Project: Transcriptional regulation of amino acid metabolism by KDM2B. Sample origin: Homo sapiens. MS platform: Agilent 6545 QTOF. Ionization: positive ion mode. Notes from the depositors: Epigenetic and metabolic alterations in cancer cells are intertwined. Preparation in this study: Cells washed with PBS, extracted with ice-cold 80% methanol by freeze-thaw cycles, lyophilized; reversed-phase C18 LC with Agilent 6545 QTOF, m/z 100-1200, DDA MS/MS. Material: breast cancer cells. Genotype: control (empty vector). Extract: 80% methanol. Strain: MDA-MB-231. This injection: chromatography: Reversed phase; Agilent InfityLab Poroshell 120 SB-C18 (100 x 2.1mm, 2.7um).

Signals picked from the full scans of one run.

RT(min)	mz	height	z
7.55	292.138	1.9e5	-
7.56	103.131	2.6e5	-
7.56	719.884	2.4e5	2
7.57	924.876	2.5e5	-
7.57	924.676	2.2e5	-
7.57	125.039	2.2e5	-
7.57	927.876	2.0e5	-
7.57	924.476	1.9e5	-
7.57	928.076	1.7e5	-
7.57	925.076	1.7e5	-
7.58	795.076	7.4e5	-
7.58	681.494	5.6e5	-
7.58	791.739	5.6e5	2
7.58	681.637	4.1e5	-
7.58	596.558	2.9e5	-
7.58	954.290	2.9e5	-
7.58	678.779	2.5e5	-
7.58	594.559	2.1e5	-
7.58	594.182	2.0e5	2
7.58	1191.857	2.0e5	-
7.60	953.690	1.5e6	1
7.60	953.887	1.1e6	-
7.60	794.741	1.1e6	-
7.60	954.089	5.0e5	-
7.60	596.434	2.5e5	-
7.60	679.495	2.3e5	-
7.60	1191.604	2.3e5	2
7.60	594.432	1.9e5	-
7.60	165.988	1.9e5	-
7.60	681.780	1.9e5	-
7.61	794.906	7.8e5	-
7.61	1187.356	2.9e5	2
7.62	950.291	1.4e6	1
7.62	950.490	1.2e6	1
7.62	950.090	1.1e6	1
7.62	792.076	9.7e5	-
7.62	791.907	8.2e5	2
7.62	950.687	7.9e5	-
7.62	950.888	5.4e5	-
7.62	949.888	5.1e5	-
7.62	679.209	5.0e5	-
7.62	795.241	4.1e5	-
7.62	792.577	3.7e5	-
7.62	678.923	3.4e5	-
7.62	594.309	3.4e5	-
7.62	679.352	3.1e5	-
7.62	1187.606	2.9e5	2
7.62	795.410	1.8e5	-
7.63	679.066	6.0e5	-
7.63	288.180	4.9e5	-
7.63	158.154	3.0e5	-
7.64	353.116	3.0e5	1
7.66	279.169	6.6e5	1
7.67	782.865	3.0e5	2
7.68	316.211	2.5e5	1
7.69	794.242	1.0e6	3
7.69	681.211	7.8e5	-
7.69	680.925	6.8e5	-
7.69	260.185	6.3e5	1
7.69	681.352	5.7e5	-
7.69	596.185	3.8e5	-
7.69	596.310	3.8e5	-
7.69	596.060	3.1e5	-
7.69	680.781	2.7e5	-
7.69	503.281	2.6e5	1
7.69	1190.863	2.5e5	2
7.69	683.066	2.0e5	-
7.69	246.133	1.9e5	-
7.69	683.926	1.8e5	-
7.69	595.934	1.7e5	-
7.70	956.490	1.4e6	1
7.70	956.693	1.1e6	-
7.70	956.090	1.1e6	1
7.70	797.078	1.0e6	3
7.70	952.893	9.9e5	-
7.70	681.068	7.3e5	-
7.70	796.908	7.2e5	3
7.70	956.890	6.0e5	-
7.70	952.691	5.9e5	-
7.70	683.354	5.4e5	-
7.70	794.077	5.0e5	3
7.70	955.889	4.5e5	-
7.70	683.495	4.4e5	-
7.70	959.091	4.2e5	-
7.70	598.060	3.7e5	-
7.70	796.743	3.4e5	1
7.70	683.638	3.1e5	-
7.70	958.893	3.1e5	1
7.70	1191.115	2.7e5	-
7.70	598.186	2.7e5	-
7.70	683.782	2.7e5	-
7.70	599.812	2.5e5	-
7.70	959.493	2.3e5	-
7.70	652.028	2.2e5	3
7.70	257.185	2.0e5	-
7.70	598.310	2.0e5	-
7.70	1195.113	1.8e5	2
7.70	799.245	1.8e5	3
7.71	959.294	3.9e5	-
7.71	683.210	3.4e5	-
7.71	597.934	2.4e5	2
7.71	139.075	2.2e5	-
7.74	483.226	5.0e5	1
7.76	204.122	5.8e5	-
7.76	91.039	2.8e5	-
7.76	650.912	2.6e5	-
7.76	581.822	2.4e5	-
7.76	581.569	2.2e5	2
7.76	775.091	2.0e5	3
7.76	980.697	1.7e5	-
7.76	817.083	1.7e5	3
7.77	1130.586	1.3e6	2
7.77	647.054	1.2e6	-
7.77	754.564	1.2e6	-
7.77	1131.343	1.0e6	-
7.77	904.471	9.9e5	1
7.77	565.673	9.3e5	-
7.77	646.340	9.2e5	1
7.77	647.199	7.2e5	-
7.77	1130.336	6.1e5	-
7.77	566.424	5.3e5	-
7.77	593.434	4.6e5	-
7.77	527.163	3.4e5	-
7.77	503.155	3.3e5	-
7.77	503.043	2.6e5	3
7.77	566.549	2.1e5	-
7.77	569.674	2.1e5	-
7.77	817.249	1.7e5	-
7.78	948.688	1.4e6	-
7.78	789.908	1.2e6	1
7.78	1184.607	1.2e6	2
7.78	677.922	1.2e6	-
7.78	947.684	1.1e6	-
7.78	1185.356	1.0e6	-
7.78	677.206	9.7e5	1
7.78	592.682	8.0e5	-
7.78	753.893	7.9e5	1
7.78	678.066	5.6e5	-
7.78	907.672	3.9e5	1
7.78	527.275	3.5e5	-
7.78	648.625	2.9e5	-
7.78	911.276	2.4e5	-
7.78	593.559	2.0e5	-
7.78	503.267	1.9e5	-
7.78	980.498	1.7e5	-
7.80	792.907	1.4e6	-
7.80	908.073	1.3e6	1
7.80	951.689	1.2e6	-
7.80	792.741	1.0e6	3
7.80	679.635	9.8e5	-
7.80	679.922	9.8e5	-
7.80	567.923	9.7e5	-
7.80	793.240	8.8e5	-
7.80	648.912	8.8e5	-
7.80	907.873	8.7e5	1
7.80	394.197	8.7e5	1
7.80	756.895	8.5e5	-
7.80	951.890	8.0e5	-
7.80	568.049	7.4e5	-
7.80	649.053	7.3e5	-
7.80	908.273	7.3e5	-
7.80	595.058	6.8e5	-
7.80	680.066	6.6e5	-
7.80	954.291	6.4e5	-
7.80	1134.834	6.4e5	1
7.80	954.088	6.2e5	-
7.80	567.798	6.2e5	2
7.80	1184.356	6.1e5	-
7.80	950.888	6.1e5	-
7.80	908.471	6.0e5	-
7.80	594.807	6.0e5	2
7.80	756.728	5.7e5	3
7.80	1188.858	5.6e5	1
7.80	648.768	5.6e5	-
7.80	792.573	5.3e5	1
7.80	649.198	4.9e5	-
7.80	1134.589	4.5e5	2
7.80	795.411	4.0e5	-
7.80	680.209	3.8e5	-
7.80	594.682	3.7e5	-
7.80	795.243	3.7e5	2
7.80	527.052	3.6e5	-
7.80	567.672	3.5e5	-
7.80	681.924	3.4e5	-
7.80	911.074	3.4e5	-
7.80	1188.606	3.3e5	2
7.80	1135.341	3.3e5	-
7.80	1189.356	3.3e5	-
7.80	910.877	3.0e5	-
7.80	191.154	3.0e5	-
7.80	649.340	2.8e5	-
7.80	756.559	2.4e5	1
7.80	595.433	2.2e5	-
7.80	569.550	2.2e5	2
7.80	954.689	2.1e5	-
7.80	1134.337	2.1e5	-
7.80	759.063	2.0e5	2
7.80	596.809	2.0e5	-
7.80	681.638	2.0e5	-
7.80	651.056	1.9e5	-
7.80	651.200	1.7e5	-
7.81	679.779	8.5e5	-
7.81	594.931	8.4e5	-
7.81	568.174	5.0e5	-
7.81	595.182	4.6e5	-
7.81	954.491	4.4e5	-
7.81	681.781	3.8e5	-
7.81	757.227	3.2e5	-
7.81	679.493	3.0e5	-
7.81	650.771	2.6e5	-
7.81	596.683	2.4e5	-
7.81	680.352	2.1e5	-
7.81	1188.356	2.0e5	-
7.82	584.932	2.6e5	3
7.82	682.068	2.3e5	-
7.82	435.029	2.0e5	-
7.82	649.484	1.8e5	-
7.82	357.087	1.7e5	-
7.83	569.926	2.0e5	-
7.84	795.576	3.2e5	-
7.84	910.676	2.8e5	-
7.84	569.800	1.7e5	-
7.85	244.153	2.0e5	-
7.87	277.118	3.7e5	-
7.87	375.223	3.3e5	-
7.87	446.258	2.8e5	-
7.87	412.208	2.2e5	-
7.88	415.253	3.4e5	-
7.88	540.247	2.8e5	1
7.88	460.310	2.4e5	-
7.88	476.287	2.1e5	-
7.88	277.635	1.9e5	-
7.89	371.207	7.1e5	2
7.89	206.081	4.0e5	-
7.89	286.164	3.1e5	-
7.89	524.253	3.0e5	-
7.89	366.201	2.0e5	-
7.89	275.167	1.7e5	-
7.89	594.559	1.7e5	-
7.90	302.196	8.5e5	1
7.90	314.196	2.6e5	-
7.92	274.164	1.1e6	-
7.92	399.718	2.0e5	2
7.94	217.106	4.3e5	-
7.94	527.496	2.3e5	-
7.94	658.616	2.1e5	2
7.94	439.581	1.8e5	-
7.95	527.295	3.5e5	-
7.95	658.869	3.0e5	-
7.96	186.112	3.9e5	-
7.96	527.094	3.0e5	-
7.96	183.101	2.3e5	-
7.96	373.244	2.0e5	-
7.97	113.060	3.6e5	-
7.97	188.127	3.5e5	1
7.97	233.185	3.3e5	-
7.97	231.170	2.8e5	-
7.97	320.169	2.3e5	-
7.98	316.174	2.1e5	-
7.99	666.840	3.7e5	2
7.99	888.786	3.3e5	3
8.01	667.092	6.1e5	2
8.01	465.277	3.9e5	2
8.01	215.153	1.9e5	-
8.02	465.528	3.9e5	-
8.02	120.081	3.5e5	-
8.03	457.251	3.5e5	2
8.03	130.159	2.4e5	-
8.03	803.393	2.1e5	2
8.04	252.574	2.0e5	3
8.05	688.295	3.5e5	1
8.06	285.944	2.9e5	-
8.06	216.148	1.8e5	-
8.08	232.154	1.7e5	-
8.09	127.039	2.3e5	-
8.11	848.383	3.0e5	2
8.11	364.232	2.3e5	1
8.12	410.174	1.0e6	1
8.12	394.178	6.9e5	1
8.12	285.609	5.2e5	-
8.12	382.179	2.1e5	1
8.13	212.598	4.4e5	-
8.13	424.189	2.7e5	1
8.13	427.911	1.7e5	-
8.15	266.159	2.0e5	-
8.16	236.112	6.0e5	1
8.16	264.143	2.4e5	-
8.16	481.210	2.1e5	1
8.17	756.394	2.4e5	3
8.20	475.239	3.5e5	1
8.20	716.861	2.2e5	2
8.20	717.111	1.9e5	2
8.20	784.796	1.9e5	-
8.23	218.138	3.8e5	-
8.23	840.566	3.3e5	-
8.24	306.226	2.6e5	1
8.24	292.174	1.9e5	-
8.24	692.410	1.7e5	-
8.24	735.684	1.7e5	-
8.26	257.185	5.9e5	-
8.26	599.344	4.1e5	2
8.26	360.201	2.5e5	-
8.26	145.989	2.3e5	-
8.26	490.284	2.2e5	-
8.28	459.279	2.3e5	-
8.28	332.169	2.3e5	-
8.28	904.826	2.1e5	-
8.28	904.627	2.0e5	-
8.28	504.338	1.8e5	-
8.28	520.313	1.8e5	-
8.29	342.238	3.5e5	1
8.29	1130.529	2.4e5	2
8.29	784.659	2.1e5	-
8.29	1130.778	1.8e5	-
8.30	392.161	4.4e5	1
8.30	830.199	4.1e5	-
8.30	830.001	4.1e5	-
8.30	529.229	3.8e5	1
8.31	1037.246	4.3e5	2
8.31	830.399	3.7e5	-
8.31	1036.998	2.5e5	2
8.31	829.798	2.4e5	1
8.31	830.601	1.9e5	-
8.32	571.296	4.7e5	2
8.33	451.255	3.1e5	1
8.36	860.169	3.7e5	-
8.36	859.918	3.3e5	2
8.37	948.460	1.3e6	1
8.37	948.211	1.1e6	2
8.37	947.962	5.9e5	1
8.37	290.195	5.5e5	1
8.37	226.158	5.3e5	-
8.37	758.971	4.7e5	-
8.38	313.154	6.4e5	1
8.38	758.771	4.9e5	-
8.38	194.117	4.6e5	-
8.38	759.172	3.8e5	-
8.38	758.572	3.1e5	1
8.38	130.987	2.2e5	-
8.38	759.371	2.0e5	-
8.39	304.175	7.8e5	1
8.39	182.190	2.7e5	-
8.40	546.306	8.3e5	2
8.40	276.144	6.3e5	1
8.40	745.401	5.4e5	3
8.40	364.222	2.1e5	-
8.40	559.552	1.7e5	-
8.43	194.153	4.7e5	-
8.43	692.782	4.0e5	2
8.43	192.122	3.3e5	-
8.43	203.127	2.1e5	-
8.43	699.790	2.1e5	1
8.44	438.229	4.2e5	1
8.44	332.656	2.8e5	-
8.44	111.080	2.5e5	-
8.44	201.112	2.1e5	-
8.44	555.644	2.1e5	3
8.44	466.262	1.7e5	1
8.45	158.117	3.8e5	-
8.45	684.784	2.5e5	2
8.49	139.111	1.7e5	-
8.50	128.107	4.8e5	-
8.50	774.142	1.7e5	-
8.51	288.195	2.5e5	-
8.52	109.101	7.0e5	-
8.52	176.143	2.7e5	-
8.52	127.111	2.5e5	-
8.52	129.091	1.7e5	-
8.53	276.180	3.3e5	-
8.53	374.216	1.8e5	1
8.57	346.186	1.9e5	-
8.58	332.206	3.7e5	1
8.58	360.237	3.3e5	1
8.59	331.988	1.0e6	3
8.59	301.285	2.0e5	2
8.59	434.273	1.9e5	-
8.60	113.096	2.1e5	-
8.61	549.313	2.8e5	2
8.63	657.727	5.4e5	3
8.64	288.195	2.3e5	-
8.64	794.890	1.8e5	1
8.66	249.243	4.7e5	-
8.66	232.154	3.7e5	1
8.67	205.003	6.8e5	-
8.67	549.912	5.4e5	-
8.67	550.113	4.6e5	-
8.67	686.888	3.3e5	2
8.67	549.710	3.1e5	-
8.67	550.313	2.9e5	-
8.67	320.206	2.3e5	-
8.67	190.107	1.8e5	-
8.68	687.138	3.8e5	2
8.68	471.280	3.1e5	1
8.68	458.427	2.4e5	3
8.70	127.039	2.2e5	-
8.70	153.091	1.9e5	-
8.71	249.493	3.2e5	-
8.71	382.098	2.3e5	2
8.71	761.191	2.2e5	1
8.72	238.107	1.3e6	-
